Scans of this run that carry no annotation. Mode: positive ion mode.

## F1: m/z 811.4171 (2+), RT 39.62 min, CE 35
665.7609 → 9
666.4222 → 14
680.1033 → 74
681.0600 → 11
722.6967 → 20
727.7139 → 8
736.3061 → 95
737.0666 → 100
788.1210 → 29
788.9583 → 9
793.1530 → 12
802.1847 → 7
1065.5094 → 10
1066.5176 → 6
1164.4738 → 28
1165.4976 → 16
1221.5903 → 12
1222.5785 → 7

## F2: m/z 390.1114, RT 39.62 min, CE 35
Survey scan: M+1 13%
248.1397 → 8
280.7228 → 10
307.9562 → 100
322.0325 → 16
327.0096 → 10
335.0770 → 10
343.9697 → 20
348.7901 → 9
354.3495 → 8
362.0815 → 19
372.2575 → 40
373.1282 → 12
374.7063 → 17
376.0448 → 11
381.0367 → 11
381.9496 → 8
383.1436 → 11
385.0445 → 9

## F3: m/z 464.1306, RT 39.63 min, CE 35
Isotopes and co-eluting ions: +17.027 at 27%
193.0625 → 59
194.2258 → 45
195.0691 → 100
196.0014 → 12
208.1507 → 36
209.1127 → 71
209.9740 → 39
211.1581 → 25
212.8247 → 10
372.4164 → 11
418.1278 → 19
422.4105 → 11
423.1691 → 11
427.3591 → 17
445.2807 → 47
446.1465 → 34
448.4382 → 15
457.1744 → 9

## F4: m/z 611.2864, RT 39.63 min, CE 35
195.1249 → 14
196.2074 → 6
236.2397 → 5
237.1540 → 4
365.2175 → 5
366.2317 → 12
368.2258 → 7
369.2391 → 9
397.2269 → 44
398.2573 → 100
399.3483 → 14
436.2026 → 7
437.1785 → 15
448.1980 → 43
449.2307 → 98
450.3006 → 20
578.2382 → 32
579.2349 → 9

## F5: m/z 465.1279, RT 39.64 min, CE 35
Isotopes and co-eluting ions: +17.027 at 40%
195.0883 → 28
196.0249 → 29
209.0106 → 41
210.1325 → 27
322.2299 → 16
366.8916 → 26
372.8976 → 23
419.3482 → 26
420.2520 → 18
423.8450 → 42
427.1864 → 22
428.9771 → 22
432.6888 → 16
434.0987 → 17
446.2199 → 86
447.1375 → 100
448.9149 → 20
450.1405 → 41

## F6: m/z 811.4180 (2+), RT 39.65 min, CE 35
666.1819 → 24
680.1302 → 82
681.1065 → 14
722.6639 → 19
727.6323 → 6
736.3001 → 100
737.0186 → 97
788.1270 → 33
789.0416 → 6
793.3043 → 12
801.7650 → 10
994.4753 → 6
1065.5144 → 14
1066.5764 → 8
1164.5410 → 29
1165.5835 → 17
1221.5833 → 12
1222.5967 → 6

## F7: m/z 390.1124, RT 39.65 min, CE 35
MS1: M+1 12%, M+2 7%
135.9621 → 9
164.1343 → 23
262.2717 → 11
266.1809 → 10
279.7141 → 16
298.3561 → 41
308.1023 → 100
322.2157 → 15
334.9070 → 11
344.1585 → 10
346.3960 → 10
347.1798 → 17
348.9118 → 11
362.2450 → 17
371.3055 → 51
372.2815 → 58
374.8014 → 32
381.7354 → 12

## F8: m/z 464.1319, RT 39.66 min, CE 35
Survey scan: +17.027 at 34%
192.1273 → 10
192.9457 → 37
194.0179 → 15
195.0613 → 97
207.1825 → 15
209.0786 → 100
210.0823 → 31
211.0904 → 21
212.1949 → 10
226.0622 → 9
371.9741 → 12
418.1525 → 11
421.1768 → 15
422.9300 → 13
428.1286 → 13
445.3690 → 37
446.2640 → 37
454.9607 → 12

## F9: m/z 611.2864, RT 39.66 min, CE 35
195.1324 → 14
196.1968 → 7
236.1597 → 6
365.2031 → 6
366.2566 → 15
368.2015 → 6
369.1815 → 9
397.2422 → 44
398.2637 → 92
399.2565 → 15
436.2313 → 7
437.1688 → 14
448.1762 → 44
449.2240 → 100
450.3071 → 15
578.2312 → 33
579.2479 → 9
593.3010 → 5

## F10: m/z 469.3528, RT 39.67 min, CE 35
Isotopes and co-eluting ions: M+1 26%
216.0021 → 5
311.3760 → 5
333.2865 → 5
355.2567 → 20
375.9193 → 4
382.2174 → 5
423.1013 → 10
424.8793 → 100
426.0445 → 47
428.2299 → 38
431.9250 → 4
438.5376 → 4
441.1888 → 4
449.9685 → 6
451.1140 → 37
452.8781 → 80
453.9968 → 70
455.0023 → 8

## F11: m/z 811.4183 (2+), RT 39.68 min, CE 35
666.0501 → 12
667.0858 → 4
679.7823 → 18
680.5443 → 33
722.5650 → 11
736.6474 → 100
737.5032 → 16
787.9457 → 8
788.6855 → 12
793.0670 → 5
794.0297 → 5
801.7407 → 6
1065.4771 → 6
1066.5786 → 5
1164.5627 → 13
1165.5449 → 10
1221.5559 → 5
1222.5879 → 5

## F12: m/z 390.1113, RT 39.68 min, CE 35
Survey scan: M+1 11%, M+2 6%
164.1368 → 23
165.1252 → 18
166.1504 → 18
275.7028 → 15
277.2498 → 14
298.2279 → 46
308.0032 → 83
310.3806 → 14
344.2059 → 37
345.2169 → 15
346.0343 → 23
352.4016 → 14
357.3939 → 19
362.2769 → 22
371.3861 → 45
372.3509 → 100
375.0255 → 26
376.0083 → 28

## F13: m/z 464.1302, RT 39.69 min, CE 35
192.9461 → 33
194.1426 → 61
195.0724 → 100
196.1312 → 7
208.1653 → 30
209.0930 → 98
210.1238 → 20
210.9737 → 35
226.9678 → 9
371.1705 → 9
400.0061 → 8
417.4690 → 8
419.6883 → 16
423.0019 → 19
440.1797 → 7
446.3596 → 27
454.7363 → 14
455.5168 → 22

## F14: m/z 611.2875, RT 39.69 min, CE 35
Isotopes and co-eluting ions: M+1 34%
195.0060 → 13
196.0959 → 7
236.2843 → 7
237.2146 → 5
366.2713 → 7
367.2385 → 5
368.2599 → 6
369.2028 → 11
397.2339 → 43
398.2404 → 95
399.2351 → 19
436.2958 → 11
437.2493 → 13
448.1710 → 42
449.1942 → 100
450.2019 → 23
578.2213 → 29
579.2630 → 10

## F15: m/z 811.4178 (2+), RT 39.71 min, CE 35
665.8661 → 8
666.4948 → 6
680.1127 → 49
680.9836 → 10
722.3271 → 7
723.0552 → 9
736.5734 → 100
737.5059 → 18
788.1437 → 19
793.2535 → 6
801.6933 → 7
1065.3829 → 6
1066.4368 → 5
1164.5425 → 17
1165.5135 → 9
1166.5361 → 4
1221.5015 → 5
1222.5173 → 5

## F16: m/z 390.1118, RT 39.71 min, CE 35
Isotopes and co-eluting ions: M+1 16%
136.9839 → 14
164.1534 → 20
298.3120 → 50
308.0976 → 86
310.0529 → 14
320.3605 → 15
332.9948 → 17
334.1906 → 17
341.0930 → 13
343.1880 → 17
344.2239 → 14
346.1614 → 23
349.0154 → 35
362.1765 → 12
371.3282 → 56
372.3196 → 100
374.9830 → 26
375.9320 → 20

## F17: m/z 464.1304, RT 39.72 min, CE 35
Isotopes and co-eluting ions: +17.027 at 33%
178.9820 → 7
192.1387 → 12
194.0937 → 28
195.0928 → 100
209.1431 → 67
210.1401 → 23
211.0689 → 18
236.0772 → 6
281.2253 → 6
321.2671 → 12
370.9976 → 7
372.0320 → 11
408.0336 → 7
420.3802 → 7
421.2833 → 12
422.8225 → 9
445.4076 → 28
446.4053 → 26

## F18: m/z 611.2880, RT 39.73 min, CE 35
195.0595 → 16
196.1427 → 7
236.1431 → 5
365.2289 → 6
366.2250 → 11
368.1855 → 7
369.2071 → 11
397.2396 → 44
398.2070 → 100
399.2143 → 19
436.2817 → 9
437.2757 → 12
448.2043 → 42
449.2288 → 98
450.3000 → 17
578.2406 → 31
579.2866 → 9
593.2262 → 7

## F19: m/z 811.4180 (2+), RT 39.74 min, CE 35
665.7576 → 8
666.5075 → 7
680.0647 → 46
681.0445 → 9
722.3453 → 5
723.0797 → 6
727.6788 → 4
736.5526 → 100
737.5007 → 17
787.8096 → 10
788.5554 → 13
793.2172 → 5
802.1139 → 5
994.4561 → 4
1065.5048 → 7
1164.5133 → 14
1165.5730 → 9
1221.5261 → 5

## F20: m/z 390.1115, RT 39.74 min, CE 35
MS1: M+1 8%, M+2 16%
163.8898 → 14
263.8872 → 11
298.2111 → 19
307.9380 → 100
316.2057 → 21
321.9872 → 24
326.1412 → 14
335.0189 → 13
343.4254 → 16
344.1277 → 22
346.0965 → 14
348.9817 → 18
349.9982 → 11
354.2479 → 8
358.0938 → 19
372.2205 → 78
375.0633 → 18
376.1179 → 15

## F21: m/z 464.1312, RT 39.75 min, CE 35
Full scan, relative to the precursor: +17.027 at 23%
149.1459 → 7
191.0437 → 7
194.0558 → 28
195.1109 → 100
196.0201 → 11
209.0627 → 55
210.0844 → 20
211.1197 → 17
224.1660 → 8
298.1529 → 8
405.3170 → 9
418.2558 → 7
423.0030 → 14
427.4181 → 6
428.1182 → 11
435.8461 → 8
445.4159 → 35
446.2935 → 47

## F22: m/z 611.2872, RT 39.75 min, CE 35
195.0962 → 15
196.1853 → 7
236.2462 → 6
365.1812 → 7
366.1917 → 10
368.1847 → 7
369.2529 → 12
397.2484 → 46
398.2300 → 98
399.2950 → 19
436.1718 → 7
437.1987 → 15
448.1880 → 43
449.2158 → 100
450.2910 → 22
578.2137 → 34
579.3231 → 9
593.2448 → 5

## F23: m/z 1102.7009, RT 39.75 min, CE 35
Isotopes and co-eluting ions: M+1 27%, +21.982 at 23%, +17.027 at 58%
339.2349 → 7
485.3090 → 15
486.1840 → 16
487.2804 → 8
607.3407 → 8
608.3668 → 6
647.3597 → 21
648.2815 → 27
665.2802 → 79
666.3096 → 100
891.4570 → 5
892.4531 → 13
971.5574 → 10
989.5498 → 8
1044.5000 → 28
1074.6267 → 5
1083.9225 → 12
1084.6392 → 30

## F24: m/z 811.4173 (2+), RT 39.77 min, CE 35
666.0890 → 13
679.8567 → 32
680.5658 → 31
722.6536 → 12
727.7109 → 6
736.5572 → 100
737.4570 → 20
788.1413 → 19
788.9135 → 5
793.5439 → 7
801.7300 → 5
994.4919 → 4
1065.5485 → 8
1066.5273 → 4
1164.5342 → 17
1165.5984 → 11
1221.5563 → 7
1222.5962 → 4

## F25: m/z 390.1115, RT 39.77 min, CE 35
164.1466 → 40
307.3609 → 22
308.0340 → 100
321.7957 → 12
333.1097 → 10
335.0869 → 14
347.3321 → 12
348.2703 → 9
349.3155 → 12
360.2334 → 14
362.0302 → 14
368.2116 → 11
371.3707 → 68
372.3053 → 63
375.1689 → 35
375.9259 → 20
380.0008 → 18
381.0435 → 15

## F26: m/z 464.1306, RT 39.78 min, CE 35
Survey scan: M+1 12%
192.0418 → 8
193.2292 → 31
194.0593 → 42
195.0047 → 100
196.0371 → 16
206.8877 → 15
208.1572 → 29
209.0317 → 90
210.1311 → 14
211.1357 → 13
213.0220 → 7
226.9314 → 30
228.0827 → 7
408.0407 → 9
422.7617 → 19
427.0989 → 8
445.4121 → 28
446.2691 → 49

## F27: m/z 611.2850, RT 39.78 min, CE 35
195.0596 → 12
196.1440 → 7
236.1037 → 7
365.2335 → 5
366.2958 → 9
368.1757 → 6
369.1530 → 9
397.2331 → 43
398.2173 → 100
399.2787 → 17
436.2764 → 8
437.2026 → 14
448.1652 → 42
449.1608 → 89
450.1929 → 18
578.2604 → 30
579.3216 → 7
593.2892 → 5

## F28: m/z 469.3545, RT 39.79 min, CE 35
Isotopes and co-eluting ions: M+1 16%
215.9875 → 9
246.0574 → 4
325.1226 → 4
355.1350 → 15
368.9030 → 5
412.7215 → 7
423.0798 → 16
424.9901 → 71
425.9548 → 44
427.9666 → 27
438.1308 → 5
442.1378 → 6
446.1470 → 6
451.2208 → 37
452.8720 → 100
453.9637 → 62
454.9170 → 9
460.1382 → 4

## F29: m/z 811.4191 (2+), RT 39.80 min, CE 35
665.7934 → 7
666.5439 → 8
680.1139 → 46
681.0917 → 7
722.6326 → 11
727.6810 → 4
736.6407 → 100
737.5269 → 14
788.1387 → 16
793.2487 → 9
801.6507 → 5
994.5059 → 5
1065.5305 → 6
1066.4867 → 4
1164.5447 → 14
1165.6008 → 9
1221.5502 → 5
1222.5635 → 5

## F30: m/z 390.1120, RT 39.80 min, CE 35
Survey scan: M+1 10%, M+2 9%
165.0424 → 20
298.2446 → 27
305.1927 → 9
308.1526 → 100
323.0170 → 9
325.1459 → 11
335.0287 → 12
344.2047 → 20
345.9623 → 18
347.0228 → 17
349.3287 → 18
351.7525 → 10
367.1383 → 14
371.3665 → 38
372.2654 → 53
375.1981 → 19
375.9163 → 13
382.2283 → 11

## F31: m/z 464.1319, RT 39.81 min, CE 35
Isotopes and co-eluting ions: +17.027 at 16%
174.1440 → 9
193.0971 → 17
194.0904 → 36
195.0977 → 92
196.1879 → 12
208.1517 → 24
209.0958 → 100
210.0483 → 23
211.0643 → 18
211.9453 → 11
226.9289 → 11
423.0034 → 13
428.2641 → 13
445.3191 → 14
446.1081 → 29
448.8435 → 17
454.9008 → 18
455.5567 → 15

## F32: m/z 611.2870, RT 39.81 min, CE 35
195.1133 → 16
196.2090 → 6
236.1628 → 7
365.2332 → 6
366.2292 → 10
368.2292 → 7
369.2109 → 10
397.2383 → 45
398.2777 → 100
399.2974 → 15
436.2776 → 8
437.2110 → 13
448.1616 → 43
449.1868 → 97
450.2036 → 17
578.2361 → 37
579.2808 → 8
593.2808 → 5

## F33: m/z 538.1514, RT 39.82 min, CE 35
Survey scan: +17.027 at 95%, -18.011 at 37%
326.2267 → 25
446.1683 → 10
469.8713 → 26
471.8448 → 18
476.3696 → 14
488.2866 → 12
492.0124 → 17
493.4647 → 16
495.0328 → 12
496.2490 → 16
496.9553 → 46
500.8415 → 10
510.2506 → 10
516.7042 → 41
519.5170 → 100
520.4676 → 77
521.3041 → 18
522.6202 → 17

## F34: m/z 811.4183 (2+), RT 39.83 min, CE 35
666.0697 → 18
680.1202 → 68
681.0168 → 10
722.6475 → 17
728.0874 → 6
736.3654 → 100
737.0948 → 95
788.1406 → 28
789.0668 → 10
793.2089 → 11
794.0218 → 7
801.7532 → 10
1065.4695 → 12
1066.5249 → 7
1164.5168 → 24
1165.5298 → 15
1221.5518 → 10
1222.5226 → 7

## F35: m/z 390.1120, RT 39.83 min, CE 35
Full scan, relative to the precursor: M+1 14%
163.9911 → 35
165.1088 → 37
298.1362 → 27
299.9943 → 16
308.1373 → 100
329.3123 → 14
332.9215 → 15
334.0038 → 27
348.3458 → 18
362.0892 → 26
367.8501 → 14
369.3830 → 23
371.3386 → 35
372.3219 → 85
375.0197 → 22
375.8932 → 17
380.6569 → 36
382.3654 → 20

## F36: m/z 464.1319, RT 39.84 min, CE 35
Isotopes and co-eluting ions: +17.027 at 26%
193.1312 → 37
194.0874 → 16
195.0967 → 79
208.1061 → 50
209.1280 → 100
210.1381 → 21
211.2132 → 30
212.1341 → 16
227.0688 → 14
403.4684 → 13
409.1748 → 10
417.9697 → 16
422.8148 → 16
445.3253 → 25
446.1491 → 25
446.7605 → 16
449.0674 → 15
455.4589 → 12

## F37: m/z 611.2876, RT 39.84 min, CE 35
195.1692 → 13
196.2371 → 7
236.2085 → 7
237.2714 → 5
365.3832 → 7
366.2798 → 11
368.2834 → 6
369.2293 → 9
397.2199 → 48
398.2531 → 98
399.2495 → 17
436.1254 → 7
437.1478 → 13
448.2841 → 51
449.2310 → 100
450.1948 → 23
578.2866 → 31
579.2346 → 9

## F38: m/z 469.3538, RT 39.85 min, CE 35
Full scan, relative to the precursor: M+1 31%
216.1759 → 4
325.1133 → 3
355.0795 → 15
357.2353 → 4
368.2357 → 8
369.3785 → 4
420.7558 → 4
424.9099 → 53
425.9336 → 46
427.2941 → 8
428.0860 → 32
435.0349 → 4
437.1902 → 4
451.1852 → 37
452.9081 → 100
453.9303 → 57
455.0002 → 10
460.9789 → 4

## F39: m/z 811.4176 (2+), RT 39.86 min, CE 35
666.0322 → 10
680.0748 → 53
681.1121 → 8
722.3691 → 9
723.0878 → 9
727.7728 → 4
736.5755 → 100
737.4908 → 21
788.1332 → 19
793.2562 → 6
794.3351 → 4
802.0623 → 4
994.3986 → 4
1065.5024 → 6
1164.5520 → 15
1165.6135 → 12
1221.5679 → 5
1222.5774 → 5

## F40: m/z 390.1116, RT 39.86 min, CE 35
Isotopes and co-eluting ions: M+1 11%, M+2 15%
164.1963 → 9
165.1840 → 17
298.0014 → 12
308.0324 → 100
322.0544 → 23
325.8713 → 7
330.8250 → 11
335.0187 → 10
343.6511 → 8
345.8268 → 13
349.1000 → 23
352.1781 → 14
354.1701 → 42
372.3411 → 38
373.6769 → 8
374.9205 → 30
375.8832 → 8
381.1069 → 11

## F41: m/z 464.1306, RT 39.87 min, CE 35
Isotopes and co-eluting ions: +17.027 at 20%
192.9179 → 18
194.0576 → 27
195.0858 → 100
196.0418 → 11
207.1089 → 6
208.2454 → 21
209.1052 → 93
210.1181 → 19
211.0209 → 10
407.2505 → 6
422.7427 → 11
428.3136 → 9
432.2945 → 11
434.3221 → 6
436.4224 → 6
445.5169 → 37
446.3193 → 24
456.0690 → 6

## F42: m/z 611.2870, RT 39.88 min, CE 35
195.0804 → 14
196.1720 → 5
236.1181 → 5
237.2182 → 5
365.2389 → 5
366.2434 → 13
368.2174 → 7
369.1432 → 9
397.2223 → 40
398.2265 → 96
399.1841 → 17
436.2336 → 7
437.1802 → 12
448.2157 → 42
449.2095 → 100
450.2520 → 17
578.2288 → 34
579.2838 → 9

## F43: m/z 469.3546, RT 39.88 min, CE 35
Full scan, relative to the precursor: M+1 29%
353.0169 → 8
355.1055 → 31
368.2996 → 9
369.4200 → 7
374.7666 → 7
379.2196 → 8
411.4983 → 7
423.0559 → 13
424.8967 → 87
425.8781 → 57
426.9959 → 7
428.0823 → 34
445.0410 → 7
446.0796 → 10
451.0645 → 42
452.9257 → 100
453.9601 → 84
460.2939 → 7

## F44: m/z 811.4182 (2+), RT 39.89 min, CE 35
665.8506 → 8
666.5585 → 7
680.1143 → 47
680.9216 → 9
722.3480 → 6
722.9905 → 9
727.5897 → 5
736.6181 → 100
737.5131 → 14
788.0924 → 18
793.1583 → 8
802.0479 → 6
1065.5133 → 8
1066.5020 → 5
1164.5776 → 15
1165.5359 → 12
1221.5272 → 6
1222.6215 → 5

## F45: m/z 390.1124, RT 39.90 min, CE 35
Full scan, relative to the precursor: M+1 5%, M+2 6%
137.0329 → 7
165.1716 → 15
282.0692 → 9
298.1101 → 8
305.1795 → 9
307.9075 → 100
322.1543 → 16
334.9008 → 19
344.1949 → 14
347.3478 → 8
349.0648 → 8
354.1439 → 11
360.3777 → 7
371.3283 → 38
372.3280 → 33
375.0849 → 23
376.0391 → 9
377.3706 → 8

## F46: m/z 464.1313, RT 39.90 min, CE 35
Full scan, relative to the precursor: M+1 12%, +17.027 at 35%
193.0519 → 41
194.0535 → 29
195.1050 → 100
196.0403 → 21
207.1114 → 17
208.2086 → 54
209.1650 → 61
210.1457 → 15
210.9208 → 10
298.0981 → 10
372.0262 → 13
413.1357 → 16
417.6595 → 12
418.7017 → 21
422.6730 → 17
428.1304 → 15
446.0701 → 85
454.7420 → 12

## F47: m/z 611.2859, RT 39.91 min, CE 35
195.0706 → 17
196.1561 → 6
236.1535 → 5
365.2515 → 6
366.2368 → 12
368.1782 → 7
369.2398 → 9
397.2615 → 49
398.2673 → 100
399.3402 → 17
436.1375 → 6
437.1464 → 14
448.2833 → 51
449.2259 → 100
450.1824 → 17
578.2733 → 29
579.2990 → 9
593.3306 → 6

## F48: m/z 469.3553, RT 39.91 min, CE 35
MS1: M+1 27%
216.0164 → 6
355.0381 → 17
368.4306 → 5
374.9444 → 5
423.2772 → 10
424.9843 → 90
426.0297 → 50
428.0387 → 34
437.0549 → 6
439.4868 → 5
443.9428 → 5
451.1052 → 31
452.4444 → 16
453.0709 → 100
453.9753 → 48
454.9768 → 11
456.1746 → 5
459.8911 → 7

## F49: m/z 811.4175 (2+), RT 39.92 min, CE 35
665.7447 → 11
666.5788 → 12
680.1472 → 74
681.0958 → 10
722.6662 → 20
736.3412 → 90
737.0268 → 100
788.1479 → 27
793.3395 → 13
801.7681 → 8
994.5449 → 6
1065.4474 → 10
1066.4841 → 8
1164.5029 → 26
1165.4985 → 14
1166.5142 → 6
1221.5310 → 7
1222.5176 → 6

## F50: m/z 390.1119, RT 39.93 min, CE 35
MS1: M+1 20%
164.0984 → 10
165.1533 → 20
251.1984 → 9
279.0955 → 15
308.0511 → 67
315.1583 → 14
321.9894 → 10
335.0237 → 15
343.2195 → 16
344.1656 → 33
348.3065 → 9
354.0603 → 14
362.3108 → 20
371.3510 → 28
372.3595 → 100
374.8785 → 29
376.0670 → 32
380.4380 → 9

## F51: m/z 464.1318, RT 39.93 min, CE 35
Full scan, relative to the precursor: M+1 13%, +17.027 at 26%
193.0743 → 26
194.2485 → 42
195.1396 → 100
196.0958 → 7
207.1869 → 10
207.9999 → 12
209.0569 → 67
210.0979 → 14
211.0750 → 14
227.0483 → 11
371.9591 → 18
420.9515 → 7
422.6747 → 26
429.8686 → 11
439.7579 → 6
445.3055 → 36
446.1119 → 24
448.8388 → 11

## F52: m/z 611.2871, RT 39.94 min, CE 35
195.1370 → 11
196.0858 → 9
236.1196 → 5
365.2434 → 7
366.2567 → 11
368.2373 → 6
369.2167 → 13
397.2566 → 43
398.2545 → 100
399.2891 → 16
436.2421 → 8
437.1794 → 13
448.2198 → 43
449.2386 → 89
450.1741 → 18
578.2566 → 33
579.3678 → 11
593.2955 → 5

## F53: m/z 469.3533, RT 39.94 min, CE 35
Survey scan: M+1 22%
353.0499 → 10
355.0472 → 23
368.3357 → 11
369.4313 → 7
374.7335 → 6
379.3230 → 5
382.7711 → 5
421.8044 → 6
423.0715 → 15
424.9260 → 89
426.0051 → 40
427.2199 → 12
428.1703 → 37
451.3043 → 24
452.3624 → 19
453.0096 → 100
453.9608 → 74
455.0032 → 17

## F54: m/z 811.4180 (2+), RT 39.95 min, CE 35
666.0670 → 13
680.0878 → 51
680.9957 → 9
722.6559 → 14
727.8278 → 5
736.5745 → 100
737.5284 → 22
788.1083 → 18
789.1181 → 6
793.1727 → 7
793.9946 → 4
801.7158 → 7
994.4639 → 5
1065.4790 → 7
1164.5645 → 17
1165.5615 → 11
1221.5350 → 7
1222.5884 → 5

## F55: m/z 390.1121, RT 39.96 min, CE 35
136.9995 → 16
149.0830 → 17
150.1992 → 17
178.1825 → 18
251.2379 → 21
297.2242 → 39
298.0653 → 60
307.9469 → 100
321.9717 → 29
333.1046 → 43
343.2600 → 39
344.2333 → 18
349.1617 → 18
361.7610 → 17
371.8539 → 77
372.4599 → 97
375.1500 → 40
380.9248 → 27

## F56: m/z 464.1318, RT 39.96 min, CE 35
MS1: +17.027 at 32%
193.1180 → 27
194.0645 → 35
195.0944 → 100
196.0756 → 13
207.1356 → 10
208.1743 → 21
209.1169 → 56
210.0900 → 24
227.0808 → 25
325.3302 → 9
406.8647 → 8
420.8572 → 11
422.3336 → 17
423.1159 → 17
424.7305 → 8
427.9448 → 11
445.4131 → 15
446.1582 → 61

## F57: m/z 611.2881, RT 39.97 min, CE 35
195.0805 → 15
196.1239 → 7
236.1327 → 7
365.2574 → 6
366.2499 → 12
368.1818 → 7
369.1616 → 10
397.2464 → 45
398.1962 → 100
399.2070 → 18
436.2325 → 7
437.1533 → 15
448.2665 → 46
449.2206 → 100
450.2931 → 23
578.3232 → 34
579.3895 → 7
593.2495 → 4

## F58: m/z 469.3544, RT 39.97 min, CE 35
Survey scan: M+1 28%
215.9316 → 5
347.3002 → 4
353.0542 → 5
355.0831 → 23
368.3274 → 4
374.9405 → 6
423.1926 → 11
424.8690 → 60
425.8889 → 46
427.5180 → 6
428.2028 → 19
437.4338 → 4
441.1970 → 5
444.8887 → 4
451.1634 → 25
452.8451 → 100
453.8680 → 57
454.8302 → 5

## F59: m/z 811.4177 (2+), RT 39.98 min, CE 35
666.0754 → 10
680.0779 → 42
680.9951 → 9
722.6422 → 10
727.6920 → 5
736.5760 → 100
737.6004 → 12
787.8752 → 9
788.7226 → 12
793.1240 → 5
794.0379 → 5
802.0496 → 4
1065.4426 → 7
1066.4886 → 3
1164.5189 → 16
1165.5302 → 9
1221.6040 → 6
1222.6311 → 4

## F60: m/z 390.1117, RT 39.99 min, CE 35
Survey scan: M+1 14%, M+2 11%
165.2142 → 38
284.3250 → 19
308.0087 → 100
321.9444 → 16
333.0932 → 29
334.0382 → 20
343.3315 → 23
344.2391 → 27
345.0122 → 15
348.1345 → 16
348.9088 → 18
358.2022 → 16
362.1143 → 16
371.2449 → 40
372.3556 → 80
375.2336 → 28
375.9593 → 31
381.6944 → 17

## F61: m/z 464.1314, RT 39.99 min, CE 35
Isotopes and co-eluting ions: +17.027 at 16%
193.0107 → 26
194.1340 → 49
195.1185 → 87
207.1283 → 10
208.1248 → 32
209.0928 → 100
210.1806 → 12
211.0589 → 14
225.8737 → 10
227.0399 → 15
290.1139 → 7
298.2168 → 8
379.2112 → 9
417.8421 → 10
422.8236 → 26
445.2744 → 28
446.1783 → 49
448.9636 → 11

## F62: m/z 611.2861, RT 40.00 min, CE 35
195.1059 → 12
196.0747 → 8
236.1751 → 7
365.2964 → 5
366.2519 → 10
368.3190 → 7
369.2706 → 11
397.2575 → 43
398.2463 → 100
399.3019 → 16
436.2637 → 8
437.1863 → 12
448.1940 → 34
449.2751 → 97
450.3088 → 19
578.1985 → 28
579.3511 → 8
593.2148 → 5

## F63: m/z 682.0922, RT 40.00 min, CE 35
427.0149 → 39
441.9224 → 100
515.9553 → 19
664.1243 → 24

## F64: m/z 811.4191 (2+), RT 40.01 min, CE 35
666.1116 → 24
680.0751 → 75
681.0532 → 19
722.6583 → 28
736.3638 → 100
737.0300 → 92
737.9321 → 8
788.1584 → 36
789.0109 → 8
793.3085 → 12
794.0559 → 10
994.4414 → 7
1065.4679 → 11
1066.4524 → 7
1164.5548 → 34
1165.5437 → 19
1221.5988 → 10
1222.6099 → 8

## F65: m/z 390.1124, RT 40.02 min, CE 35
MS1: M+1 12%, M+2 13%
137.0707 → 8
140.1664 → 10
164.1269 → 9
178.1444 → 15
250.9233 → 7
307.9429 → 100
321.9205 → 15
343.3353 → 8
344.2021 → 9
348.9490 → 22
352.3029 → 7
362.0793 → 17
362.7505 → 17
366.9621 → 9
369.4503 → 8
371.2775 → 34
372.4113 → 68
374.9960 → 14

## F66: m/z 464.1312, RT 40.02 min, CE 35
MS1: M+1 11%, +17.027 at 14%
165.1213 → 12
192.0721 → 7
193.0140 → 51
194.0510 → 27
195.1144 → 100
196.1637 → 9
207.2116 → 9
209.0243 → 77
210.0805 → 18
210.9812 → 12
238.9820 → 13
249.1646 → 7
268.1143 → 7
315.2975 → 7
319.6673 → 10
343.1063 → 8
445.4203 → 31
446.4200 → 42

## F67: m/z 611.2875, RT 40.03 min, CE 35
195.0782 → 14
196.1653 → 6
236.1729 → 7
365.2484 → 7
366.2673 → 10
368.2971 → 6
369.1851 → 9
397.2725 → 43
398.2715 → 100
399.2621 → 16
436.2271 → 7
437.2126 → 11
448.2180 → 41
449.2506 → 96
450.2731 → 23
578.2137 → 29
579.2397 → 8
593.2432 → 5

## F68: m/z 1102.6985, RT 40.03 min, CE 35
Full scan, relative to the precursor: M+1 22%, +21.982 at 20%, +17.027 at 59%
339.2291 → 7
485.2520 → 20
486.2410 → 18
504.3169 → 7
536.1757 → 6
607.2488 → 10
647.2955 → 23
648.3276 → 23
665.2531 → 100
666.3546 → 80
892.4260 → 10
893.3778 → 6
971.5455 → 7
989.3730 → 6
1043.5212 → 12
1044.4773 → 22
1083.6980 → 17
1084.6595 → 38

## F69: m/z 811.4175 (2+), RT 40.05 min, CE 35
665.8096 → 6
666.6129 → 9
680.0919 → 52
680.9976 → 10
722.6288 → 11
727.8337 → 7
736.5955 → 100
737.4973 → 18
788.0662 → 21
793.1820 → 8
794.1413 → 5
801.6759 → 5
1065.4105 → 7
1066.4156 → 3
1164.5219 → 16
1165.5469 → 10
1221.6074 → 6
1222.6454 → 4

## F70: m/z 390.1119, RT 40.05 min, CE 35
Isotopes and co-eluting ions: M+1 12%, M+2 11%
137.1772 → 18
297.3017 → 18
298.0420 → 52
308.0076 → 98
321.9722 → 26
344.3152 → 15
346.2913 → 13
347.4236 → 14
349.0042 → 17
358.1607 → 13
359.1410 → 14
361.0408 → 14
362.9359 → 16
371.2351 → 43
372.1265 → 100
373.1516 → 13
374.9728 → 51
381.1402 → 38

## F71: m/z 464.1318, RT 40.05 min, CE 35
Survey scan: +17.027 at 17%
192.9735 → 26
194.0709 → 28
195.1237 → 100
208.1919 → 26
209.1458 → 88
210.0186 → 26
211.0854 → 22
226.8752 → 15
287.3175 → 10
417.4166 → 12
418.2520 → 13
422.4181 → 28
428.1735 → 19
432.3712 → 10
445.3116 → 23
446.2725 → 42
449.0146 → 9
457.1141 → 12

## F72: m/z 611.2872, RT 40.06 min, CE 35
195.1347 → 14
196.1943 → 6
236.2540 → 6
237.2489 → 5
365.1847 → 7
366.2484 → 13
368.1615 → 5
369.1733 → 9
397.2322 → 45
398.2340 → 100
399.2871 → 17
436.2686 → 8
437.1947 → 14
448.2139 → 44
449.2319 → 100
450.2863 → 19
578.2834 → 35
579.2597 → 9

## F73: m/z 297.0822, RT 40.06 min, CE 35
281.0668 → 100

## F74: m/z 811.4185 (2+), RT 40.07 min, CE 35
665.8266 → 6
666.5533 → 8
680.0721 → 50
681.0670 → 10
722.3416 → 7
723.1372 → 7
736.6071 → 100
737.4904 → 23
788.1320 → 19
793.1948 → 7
794.1207 → 5
801.7460 → 6
1065.4696 → 7
1066.5488 → 5
1164.5527 → 15
1165.5696 → 10
1221.5459 → 5
1222.5256 → 4

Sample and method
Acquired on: LTQ-FT (Thermo Fisher Scientific)
This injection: blank injection
Data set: Comaparaive metabolite analysis of three Allium species
Repository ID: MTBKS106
